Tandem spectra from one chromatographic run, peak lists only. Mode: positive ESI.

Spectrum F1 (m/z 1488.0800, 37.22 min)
strong (>30%): 706.583 756.598 782.619
medium (5-30%): 720.652 732.606 746.641 770.637 781.623 783.584 784.743 796.708 889.744 965.766 967.728 968.634 1429.096
weak (<5%): 703.641 704.655 705.779 707.586 708.615 780.641 785.703 915.734 966.778

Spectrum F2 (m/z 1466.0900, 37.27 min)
strong (>30%): 732.553 733.543 734.545
medium (5-30%): 746.574 747.595 748.556 760.587 916.625 1407.094
weak (<5%): 706.500 707.556 758.586 759.658 915.718 917.606

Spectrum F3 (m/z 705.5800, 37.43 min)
strong (>30%): 184.030 185.038
medium (5-30%): 186.031 687.602

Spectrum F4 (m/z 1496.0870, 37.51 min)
strong (>30%): 732.533 764.547
medium (5-30%): 746.556 778.550 790.593 915.639 1437.092
weak (<5%): 706.518 733.305 947.645

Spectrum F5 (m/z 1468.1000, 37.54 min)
strong (>30%): 733.552 734.563 735.558
medium (5-30%): 703.571 704.645 732.558 736.554 747.687 748.603 749.594 764.562 765.555 947.659 948.695 1409.080
weak (<5%): 707.537 708.448 746.824 750.630 760.639 761.638 762.552 819.671 916.796 917.709 918.722 919.736

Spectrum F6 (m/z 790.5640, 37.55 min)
strong (>30%): 184.016 605.574
medium (5-30%): 649.529
weak (<5%): 524.319 591.573

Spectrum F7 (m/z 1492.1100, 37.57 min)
strong (>30%): 732.588 733.602 734.598 758.595 759.619 760.621
medium (5-30%): 746.606 747.628 748.648 772.646 773.624 774.635 917.767 1433.106
weak (<5%): 915.706 916.688 942.706 943.728

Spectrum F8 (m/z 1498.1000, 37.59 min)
strong (>30%): 732.596 733.610 734.595 764.587 765.613 766.620
medium (5-30%): 746.575 747.673 748.620 778.656 779.613 780.623 791.703 792.662 917.722 978.737 1439.165
weak (<5%): 704.655 706.744 707.690 767.646 790.554 794.683 795.655 915.717 916.737 948.675 949.754

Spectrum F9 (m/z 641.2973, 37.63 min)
strong (>30%): 267.232 584.373 624.240
medium (5-30%): 339.982 583.412 585.369
weak (<5%): 249.280 528.275

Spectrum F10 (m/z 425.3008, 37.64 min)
strong (>30%): 203.097 369.250
medium (5-30%): 175.113 233.138 257.075 313.159
weak (<5%): 165.055 204.073 221.125 243.090 368.246 397.312 407.290 425.299

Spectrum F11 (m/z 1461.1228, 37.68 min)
strong (>30%): 703.626 758.640 941.719
medium (5-30%): 729.645 732.629 772.632 915.744
weak (<5%): 685.727 717.754 728.559 754.571 755.669 861.750 940.754 1402.262

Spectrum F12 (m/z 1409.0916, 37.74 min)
strong (>30%): 703.625 706.592 889.644
medium (5-30%): 720.558
weak (<5%): 704.612 705.611 717.622 732.623 886.758 888.736

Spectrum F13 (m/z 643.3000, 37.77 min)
strong (>30%): 267.209 626.207
medium (5-30%): 268.236 269.240 339.951 341.968
weak (<5%): 341.036 586.430 587.502 624.769

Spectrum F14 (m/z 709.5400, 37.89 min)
strong (>30%): 184.026 185.008 186.022
medium (5-30%): 187.042
weak (<5%): 625.437 653.423

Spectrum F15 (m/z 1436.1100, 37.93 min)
strong (>30%): 703.588 704.590 732.573 733.581 915.652 916.637
medium (5-30%): 746.620 747.616
weak (<5%): 678.643 685.619 717.702 718.587 730.597 758.631

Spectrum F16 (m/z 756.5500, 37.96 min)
strong (>30%): 184.013 696.514 697.496
medium (5-30%): 572.497 573.520 695.555
weak (<5%): 571.523

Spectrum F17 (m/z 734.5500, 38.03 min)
strong (>30%): 184.007
medium (5-30%): 185.005 186.021

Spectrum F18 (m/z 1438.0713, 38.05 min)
strong (>30%): 706.564 707.546 732.580 733.589
medium (5-30%): 720.672 721.693 746.689 747.653 890.670 916.716 1380.173
weak (<5%): 708.222 734.619 792.797 889.652 915.719 917.691

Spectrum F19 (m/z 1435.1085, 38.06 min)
strong (>30%): 703.568 732.583 915.625
medium (5-30%): 746.617
weak (<5%): 717.667 1376.074

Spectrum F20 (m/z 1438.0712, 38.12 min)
strong (>30%): 706.566 732.587
medium (5-30%): 720.554 746.592 889.623 915.639 1379.056
weak (<5%): 705.723 733.680 734.678 917.747

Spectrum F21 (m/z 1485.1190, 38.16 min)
strong (>30%): 703.607 782.605 965.666
medium (5-30%): 796.676
weak (<5%): 717.553 732.625 733.657 752.591 753.668 783.634 885.784

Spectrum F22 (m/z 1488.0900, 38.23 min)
strong (>30%): 706.594 782.622
medium (5-30%): 720.581 756.584 796.631 965.688 1429.139
weak (<5%): 704.617 705.667 732.666 783.681 784.684 889.696 966.754 967.762 968.753

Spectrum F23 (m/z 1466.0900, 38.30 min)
strong (>30%): 732.593 733.579 734.576
medium (5-30%): 746.566 747.612 748.615 916.623 1407.094
weak (<5%): 706.565 707.644 759.666 760.608 915.640 917.632

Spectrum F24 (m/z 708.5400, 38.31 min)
strong (>30%): 184.072
medium (5-30%): 185.076 186.076

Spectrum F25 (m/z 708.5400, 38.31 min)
strong (>30%): 184.006 184.997
medium (5-30%): 186.002
weak (<5%): 652.387

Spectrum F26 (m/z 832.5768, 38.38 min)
strong (>30%): 184.040 772.537
medium (5-30%): 648.554 773.544
weak (<5%): 633.614 647.601 649.585 771.556

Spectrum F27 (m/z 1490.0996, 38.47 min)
strong (>30%): 732.561 758.574
medium (5-30%): 746.708 772.592 783.694 915.661 941.718 1431.077
weak (<5%): 707.526 782.623 784.642

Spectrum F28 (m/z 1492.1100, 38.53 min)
strong (>30%): 732.591 733.586 734.586 758.600 759.596 760.604
medium (5-30%): 746.617 747.598 748.606 772.606 773.627 774.651 916.741 942.719 1433.025
weak (<5%): 915.711 917.690 941.775 943.754

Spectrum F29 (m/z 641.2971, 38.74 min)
strong (>30%): 267.214 624.212
medium (5-30%): 339.983
weak (<5%): 249.208 267.898 585.440 622.823 624.910

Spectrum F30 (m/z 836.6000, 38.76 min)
strong (>30%): 184.005
medium (5-30%): 184.993 651.570
weak (<5%): 186.028

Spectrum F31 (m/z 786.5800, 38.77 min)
strong (>30%): 184.072
medium (5-30%): 185.076 186.076
weak (<5%): 124.999

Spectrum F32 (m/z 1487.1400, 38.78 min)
strong (>30%): 705.621 782.603 965.685
medium (5-30%): 783.636 784.689 796.618 966.703 967.695
weak (<5%): 703.695 704.625 719.628 729.743 758.644 767.665 885.802

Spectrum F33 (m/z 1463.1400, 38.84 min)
strong (>30%): 705.651 758.613 941.679
medium (5-30%): 772.705
weak (<5%): 704.820 719.630 759.631 942.650 943.721

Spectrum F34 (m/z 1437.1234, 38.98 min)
strong (>30%): 705.617 732.582 915.625
medium (5-30%): 746.587
weak (<5%): 704.796 719.621 733.594 916.512 1378.232

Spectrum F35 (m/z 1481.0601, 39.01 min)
strong (>30%): 720.617 721.508 722.605 758.920 759.636 760.667 761.725
medium (5-30%): 723.637 732.612 733.793 735.476 737.591 748.576 773.697 774.701 776.760 778.456 780.678 807.676 882.687 904.753 906.605 932.636 942.737 943.972 961.681 1226.846 1422.079
weak (<5%): 707.911 736.696 766.898 843.895 844.848 884.442 886.852 945.126

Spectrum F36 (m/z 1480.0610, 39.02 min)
strong (>30%): 720.697 721.658 722.616 758.600 759.589 760.677
medium (5-30%): 732.539 733.601 734.664 735.660 746.730 747.657 773.683 774.747 1421.207
weak (<5%): 709.699 736.560 748.552 761.595 772.668 805.851 806.686 883.687 903.837 904.673 930.746 941.658 942.658 943.872

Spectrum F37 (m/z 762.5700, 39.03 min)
strong (>30%): 184.072
medium (5-30%): 185.076 186.076
weak (<5%): 124.999 187.080

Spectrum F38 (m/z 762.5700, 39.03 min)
strong (>30%): 184.004
medium (5-30%): 185.002 186.010 187.001
weak (<5%): 577.595 621.518 744.530

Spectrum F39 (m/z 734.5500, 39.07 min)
strong (>30%): 184.031 185.009
medium (5-30%): 186.028 350.244
weak (<5%): 385.350

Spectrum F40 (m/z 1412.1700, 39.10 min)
strong (>30%): 705.630 706.636 707.620 889.714 890.689
medium (5-30%): 720.617 888.738
weak (<5%): 721.759

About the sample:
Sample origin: Homo sapiens
Instrument: LTQ Orbitrap Velos
Preparation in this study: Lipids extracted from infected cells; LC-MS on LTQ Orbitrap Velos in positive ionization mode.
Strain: 2B4
Time: 12 h post-infection
Method: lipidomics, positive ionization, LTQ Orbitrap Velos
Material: cells
Dose: MOI 5
Treatment: icSARS-CoV delta ORF6 mutant infection
Study: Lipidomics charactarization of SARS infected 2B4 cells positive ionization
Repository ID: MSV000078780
